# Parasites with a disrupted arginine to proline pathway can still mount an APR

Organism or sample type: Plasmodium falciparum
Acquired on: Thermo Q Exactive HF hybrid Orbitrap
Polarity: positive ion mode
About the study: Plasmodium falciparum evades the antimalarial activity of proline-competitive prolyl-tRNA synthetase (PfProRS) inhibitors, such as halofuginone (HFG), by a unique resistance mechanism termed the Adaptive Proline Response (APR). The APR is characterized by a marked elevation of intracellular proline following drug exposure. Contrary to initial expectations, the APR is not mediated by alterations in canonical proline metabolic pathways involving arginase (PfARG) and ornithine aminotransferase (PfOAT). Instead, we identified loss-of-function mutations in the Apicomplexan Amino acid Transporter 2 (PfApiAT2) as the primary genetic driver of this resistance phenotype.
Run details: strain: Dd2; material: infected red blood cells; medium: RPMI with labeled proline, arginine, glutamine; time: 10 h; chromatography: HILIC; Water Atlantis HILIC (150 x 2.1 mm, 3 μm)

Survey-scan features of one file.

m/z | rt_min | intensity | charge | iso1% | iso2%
78.173 | 7.36 | 6.6e5 | - | - | -
74.096 | 7.36 | 2.7e6 | - | - | -
701.557 | 7.36 | 1.6e6 | 1 | 47 | -
74.096 | 7.37 | 2.5e6 | - | - | -
187.225 | 7.37 | 8.4e5 | - | - | -
226.951 | 7.38 | 3.2e6 | - | - | -
158.964 | 7.38 | 7.7e5 | - | - | -
689.557 | 7.38 | 7.1e5 | 1 | 43 | 10
104.107 | 7.38 | 6.5e5 | 1 | 6 | -
322.237 | 7.38 | 7.0e5 | - | - | -
158.027 | 7.39 | 1.2e6 | - | - | -
216.099 | 7.40 | 2.2e6 | - | - | -
102.128 | 7.40 | 6.4e5 | - | - | -
194.117 | 7.40 | 3.0e6 | 1 | 14 | -
252.159 | 7.40 | 2.2e6 | 1 | 17 | -
723.539 | 7.40 | 6.7e5 | 1 | 51 | -
793.542 | 7.41 | 9.5e5 | 1 | 40 | 10
711.539 | 7.41 | 6.9e5 | 1 | 44 | 9
100.075 | 7.41 | 1.7e6 | - | - | -
258.146 | 7.41 | 1.4e6 | 1 | 17 | -
697.523 | 7.42 | 8.6e5 | 1 | 42 | 7
158.027 | 7.42 | 8.5e5 | - | - | -
226.969 | 7.43 | 5.4e5 | - | - | -
430.894 | 7.43 | 4.2e5 | - | - | -
226.939 | 7.44 | 5.7e5 | - | - | -
91.980 | 7.44 | 1.4e6 | - | - | -
772.853 | 7.44 | 6.3e5 | - | - | -
236.071 | 7.45 | 3.6e6 | 1 | 13 | -
70.540 | 7.47 | 6.4e5 | - | - | -
107.727 | 7.47 | 6.3e5 | - | - | -
669.370 | 7.47 | 5.8e5 | 2 | 56 | -
78.094 | 7.47 | 5.8e5 | - | - | -
107.728 | 7.47 | 5.0e5 | - | - | -
85.648 | 7.47 | 4.2e5 | - | - | -
70.541 | 7.47 | 4.0e5 | - | - | -
668.868 | 7.47 | 2.3e6 | 1 | 15 | -
132.003 | 7.47 | 7.3e5 | - | - | -
90.730 | 7.47 | 5.8e5 | - | - | -
771.350 | 7.48 | 1.2e6 | - | - | -
737.357 | 7.48 | 1.1e6 | 2 | 71 | -
236.071 | 7.48 | 3.5e6 | - | - | -
704.866 | 7.48 | 7.0e5 | - | - | -
703.363 | 7.49 | 8.4e5 | - | - | -
226.945 | 7.51 | 3.0e6 | - | - | -
226.946 | 7.51 | 2.4e6 | - | - | -
186.221 | 7.52 | 3.7e6 | - | - | -
280.190 | 7.52 | 3.2e6 | - | - | -
226.972 | 7.52 | 4.2e5 | - | - | -
236.071 | 7.54 | 2.7e6 | - | - | -
198.185 | 7.55 | 2.3e6 | - | - | -
190.143 | 7.55 | 1.6e6 | 1 | 9 | -
338.232 | 7.57 | 4.4e5 | 1 | 23 | -
196.169 | 7.57 | 1.9e6 | - | - | -
126.136 | 7.57 | 4.7e5 | - | - | -
102.128 | 7.58 | 7.3e5 | - | - | -
324.216 | 7.58 | 5.1e5 | - | - | -
198.185 | 7.59 | 2.7e6 | - | - | -
80.948 | 7.59 | 4.3e5 | - | - | -
164.930 | 7.60 | 7.5e5 | - | - | -
170.100 | 7.60 | 3.6e6 | - | - | -
216.922 | 7.60 | 1.3e6 | - | - | -
86.096 | 7.60 | 6.6e5 | - | - | -
140.104 | 7.61 | 7.1e5 | - | - | -
420.884 | 7.61 | 4.7e5 | - | - | -
226.946 | 7.61 | 8.8e5 | - | - | -
238.087 | 7.61 | 5.4e5 | - | - | -
218.919 | 7.61 | 5.4e5 | - | - | -
442.049 | 7.61 | 4.7e5 | - | - | -
162.050 | 7.61 | 4.5e5 | - | - | -
100.075 | 7.62 | 2.2e6 | - | - | -
196.169 | 7.62 | 2.0e6 | - | - | -
80.131 | 7.63 | 3.1e6 | 1 | 4 | -
176.128 | 7.64 | 3.1e6 | 1 | 8 | -
594.835 | 7.64 | 8.0e5 | 1 | 7 | -
662.823 | 7.64 | 4.8e5 | 1 | 14 | -
198.185 | 7.64 | 3.0e6 | - | - | -
436.879 | 7.64 | 2.1e6 | 1 | 5 | -
186.912 | 7.64 | 1.8e6 | - | - | -
124.938 | 7.64 | 1.4e6 | - | - | -
526.848 | 7.64 | 1.2e6 | 1 | 7 | -
458.861 | 7.64 | 1.1e6 | 1 | 8 | -
504.866 | 7.64 | 1.1e6 | 1 | 6 | -
102.128 | 7.64 | 6.9e5 | - | - | -
306.074 | 7.65 | 2.2e6 | - | - | -
390.873 | 7.65 | 1.7e6 | 1 | 4 | -
312.117 | 7.65 | 5.0e5 | 1 | 15 | -
244.130 | 7.65 | 3.8e6 | 1 | 12 | -
236.164 | 7.65 | 3.7e6 | - | - | -
100.075 | 7.65 | 2.1e6 | - | - | -
368.891 | 7.65 | 2.0e6 | - | - | -
578.819 | 7.65 | 7.3e5 | - | - | -
223.145 | 7.65 | 5.4e5 | 1 | 15 | -
442.259 | 7.65 | 4.0e5 | 2 | 47 | -
196.169 | 7.66 | 2.1e6 | - | - | -
158.027 | 7.66 | 1.2e6 | - | - | -
646.806 | 7.66 | 4.5e5 | - | - | -
124.937 | 7.66 | 2.0e6 | - | - | -
176.128 | 7.66 | 1.5e6 | - | - | -
278.922 | 7.66 | 9.5e5 | - | - | -
244.896 | 7.66 | 8.8e5 | - | - | -
